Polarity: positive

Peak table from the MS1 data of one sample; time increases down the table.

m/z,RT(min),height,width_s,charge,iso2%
140.992,7.71,8.5e1,19,-,-
186.974,7.72,7.6e1,6,-,-
186.978,7.75,7.3e1,7,1,-
140.949,7.79,9.9e1,26,-,-
408.982,7.79,6.9e1,9,1,-
140.991,7.81,8.7e1,7,-,-
101.964,7.81,7.5e1,470,-,-
177.050,7.88,6.1e1,47,-,-
141.955,7.95,5.6e1,20,-,-
140.992,7.98,8.1e1,21,-,-
317.043,8.00,9.3e1,11,-,-
482.214,8.00,7.9e1,5,-,-
186.974,8.00,7.0e1,16,-,-
623.271,8.00,6.3e1,10,-,-
483.242,8.00,5.3e1,5,-,-
408.981,8.01,1.7e2,10,1,-
335.051,8.01,1.0e2,10,1,-
291.188,8.01,6.4e1,6,1,-
410.975,8.03,8.7e1,10,-,-
154.964,8.05,7.1e1,60,-,-
482.208,8.06,6.3e1,4,-,-
158.958,8.09,6.6e1,15,-,-
186.978,8.14,6.3e1,3,-,-
228.189,8.19,5.5e1,3,-,-
349.227,8.21,7.7e1,14,-,-
140.991,8.21,7.7e1,13,-,-
140.948,8.22,9.6e1,25,-,-
158.960,8.22,7.0e1,14,1,-
465.671,8.25,8.4e1,10,2,-
338.010,8.30,1.4e2,12,-,-
559.076,8.30,7.2e1,9,-,-
136.528,8.30,5.9e1,10,-,-
561.069,8.31,6.8e1,10,-,-
262.049,8.31,6.5e1,7,-,-
234.461,8.32,1.3e2,7,-,-
569.103,8.32,8.8e1,9,-,-
231.031,8.32,8.4e1,11,-,-
325.989,8.32,6.1e1,9,-,-
256.074,8.33,2.1e2,11,-,-
339.991,8.33,1.6e2,12,-,-
139.986,8.33,6.5e1,21,-,-
571.097,8.33,5.7e1,9,-,-
158.957,8.34,6.0e1,11,-,-
154.962,8.34,5.9e1,11,-,-
341.989,8.35,1.4e2,12,-,-
170.096,8.35,8.6e1,11,-,-
467.177,8.35,9.1e1,7,-,-
325.984,8.35,6.0e1,5,-,-
281.166,8.36,7.7e1,7,-,-
139.985,8.52,6.5e1,33,-,-
158.960,8.56,6.3e1,20,-,-
220.164,8.61,1.6e2,13,-,-
186.975,8.62,7.6e1,24,-,-
182.959,8.63,6.9e1,215,-,-
138.977,8.70,1.2e2,127,-,-
140.992,8.70,8.8e1,22,-,-
147.930,8.71,9.8e1,16,-,-
288.284,8.74,1.2e2,3,-,-
101.505,8.75,9.8e1,478,-,-
140.950,8.79,1.0e2,56,-,-
140.993,8.83,7.2e1,4,-,-
182.957,8.85,6.1e1,4,-,-
154.963,8.88,5.9e1,20,-,-
147.933,8.89,9.9e1,10,-,-
158.962,8.89,5.4e1,9,-,-
158.961,8.90,6.1e1,22,-,-
186.975,8.92,7.4e1,15,-,-
140.990,8.96,8.3e1,6,-,-
149.020,9.01,1.0e2,18,-,-
139.986,9.06,6.8e1,82,-,-
481.657,9.06,5.4e1,22,2,-
137.963,9.08,6.1e1,64,-,-
177.051,9.11,1.3e2,19,-,-
140.993,9.12,8.9e1,12,-,-
125.963,9.12,5.9e1,68,-,-
186.978,9.18,7.2e1,34,-,-
289.289,9.20,7.2e1,4,-,-
145.953,9.23,8.7e1,57,-,-
289.285,9.24,7.1e1,4,-,-
140.993,9.26,7.0e1,4,-,-
277.175,9.27,5.4e1,6,1,-
243.878,9.34,5.9e1,8,-,-
154.964,9.35,6.9e1,116,-,-
147.931,9.38,1.0e2,111,-,-
316.276,9.43,7.5e1,22,1,-
140.990,9.46,7.8e1,8,-,-
111.518,9.49,5.8e1,11,-,-
140.950,9.50,7.4e1,20,-,-
465.163,9.52,6.2e1,3,1,-
623.265,9.57,5.5e1,5,-,-
655.268,9.61,5.6e1,10,-,-
243.882,9.62,5.7e1,13,-,-
465.168,9.65,7.7e1,10,2,-
464.664,9.69,1.4e2,28,2,-
622.265,9.70,1.9e2,26,1,-
928.341,9.74,9.2e1,37,-,-
316.280,9.78,5.4e1,5,1,-
186.977,9.79,6.4e1,24,-,-
140.953,9.81,7.0e1,5,-,-
145.953,9.83,8.7e1,58,-,-
